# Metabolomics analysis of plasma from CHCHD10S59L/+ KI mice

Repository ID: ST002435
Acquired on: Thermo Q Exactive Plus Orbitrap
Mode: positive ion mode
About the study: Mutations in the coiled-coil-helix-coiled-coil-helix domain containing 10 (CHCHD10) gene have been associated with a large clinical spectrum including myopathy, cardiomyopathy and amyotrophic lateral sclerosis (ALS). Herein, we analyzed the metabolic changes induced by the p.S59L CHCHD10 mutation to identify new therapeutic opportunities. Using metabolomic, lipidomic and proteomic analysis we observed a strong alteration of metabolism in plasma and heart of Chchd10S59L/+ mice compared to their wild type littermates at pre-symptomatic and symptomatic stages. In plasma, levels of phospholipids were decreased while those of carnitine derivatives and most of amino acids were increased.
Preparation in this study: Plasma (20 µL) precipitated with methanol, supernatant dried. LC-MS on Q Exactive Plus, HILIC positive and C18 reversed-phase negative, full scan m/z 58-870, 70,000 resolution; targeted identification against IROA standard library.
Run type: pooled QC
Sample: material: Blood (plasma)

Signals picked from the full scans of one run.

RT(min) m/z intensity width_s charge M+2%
2.14 470.397 4.8e5 9 - -
2.14 497.306 4.5e5 7 - -
2.14 286.185 9.1e5 8 - -
2.14 535.333 4.0e5 7 - -
2.15 71.086 4.2e5 10 - -
2.15 301.177 2.5e6 7 - -
2.16 378.210 1.4e6 7 1 -
2.16 204.070 9.0e5 4 - -
2.16 315.135 5.0e5 8 - -
2.16 216.124 8.2e5 4 - -
2.16 561.359 5.8e5 9 - -
2.16 283.112 4.9e5 15 - -
2.17 150.055 9.3e5 10 - -
2.17 151.062 8.5e5 3 - -
2.17 159.102 5.8e5 5 - -
2.17 326.379 5.5e5 3 - -
2.17 355.224 4.3e5 11 - -
2.17 266.114 2.4e6 5 1 -
2.17 115.051 8.0e5 6 - -
2.17 273.182 4.4e5 7 - -
2.17 302.180 4.2e5 5 - -
2.18 244.264 8.5e5 8 1 -
2.18 442.293 2.0e6 6 1 -
2.18 151.062 8.2e5 3 - -
2.18 299.197 6.0e5 5 - -
2.18 445.254 4.7e5 14 - -
2.18 419.238 4.1e5 11 - -
2.19 469.253 4.5e5 8 1 -
2.19 97.065 2.0e6 7 - -
2.19 363.211 1.8e6 9 1 -
2.19 70.066 4.3e5 23 - -
2.20 177.066 7.6e5 5 - -
2.20 174.055 5.5e5 5 - -
2.20 177.132 5.5e5 7 - -
2.20 230.248 4.6e5 7 - -
2.20 138.043 4.6e5 4 - -
2.21 74.097 1.4e6 10 - -
2.21 291.065 6.2e5 8 - -
2.21 95.086 1.5e6 21 1 -
2.21 158.154 6.7e5 23 - -
2.21 283.166 4.5e5 10 - -
2.21 245.150 4.1e5 4 - -
2.22 108.045 1.1e6 6 - -
2.22 172.206 6.5e5 11 - -
2.22 373.196 4.9e5 6 - -
2.22 403.366 4.3e5 9 - -
2.23 515.288 9.0e5 7 - -
2.23 403.206 2.1e6 7 1 -
2.24 395.401 9.9e5 8 - -
2.24 123.081 7.5e5 14 - -
2.24 532.315 5.5e5 7 - -
2.24 270.182 4.8e5 15 - -
2.24 392.201 1.1e6 7 1 -
2.24 151.031 5.8e5 12 - -
2.24 399.206 4.1e5 3 - -
2.25 514.285 2.5e6 9 - -
2.25 151.062 4.7e5 4 - -
2.26 163.031 2.0e6 13 - -
2.26 180.066 2.0e6 13 - -
2.26 189.047 1.9e6 13 1 32
2.26 165.011 1.3e6 13 1 36
2.26 239.078 7.4e5 6 - -
2.26 141.010 5.6e5 12 - -
2.26 378.165 7.2e5 9 - -
2.26 360.123 5.4e5 4 - -
2.27 165.047 8.2e5 6 - -
2.27 496.274 8.1e5 8 - -
2.27 441.228 7.0e5 6 1 26
2.27 165.028 7.0e5 11 - -
2.27 363.184 4.8e5 7 - -
2.27 226.047 4.2e5 2 - -
2.27 208.071 1.5e6 6 - -
2.27 190.072 8.6e5 3 - -
2.27 256.105 6.3e5 5 - -
2.27 128.062 4.4e5 12 - -
2.27 166.042 1.5e6 13 1 42
2.27 138.995 4.9e5 13 - -
2.28 130.050 8.3e5 3 - -
2.28 423.217 7.5e5 7 - -
2.28 357.213 7.9e5 9 - -
2.28 109.032 4.7e5 6 - -
2.29 115.054 5.2e5 7 - -
2.30 74.097 3.0e6 9 - -
2.30 361.196 2.6e6 7 1 -
2.30 166.087 9.9e5 18 - -
2.31 112.113 7.7e5 11 - -
2.31 259.166 1.6e6 6 - -
2.31 285.218 1.3e6 16 1 -
2.31 291.244 1.1e6 7 1 -
2.31 530.343 2.0e6 12 - -
2.31 183.113 1.8e6 11 1 -
2.31 158.137 1.1e6 12 - -
2.31 271.202 7.4e5 22 - -
2.31 376.125 4.7e5 7 - -
2.33 379.195 2.1e6 9 1 -
2.33 328.234 9.0e5 5 - -
2.33 207.150 9.0e5 11 - -
2.33 393.222 4.8e5 7 - -
2.33 465.216 4.3e5 6 - -
2.34 301.140 3.9e5 6 - -
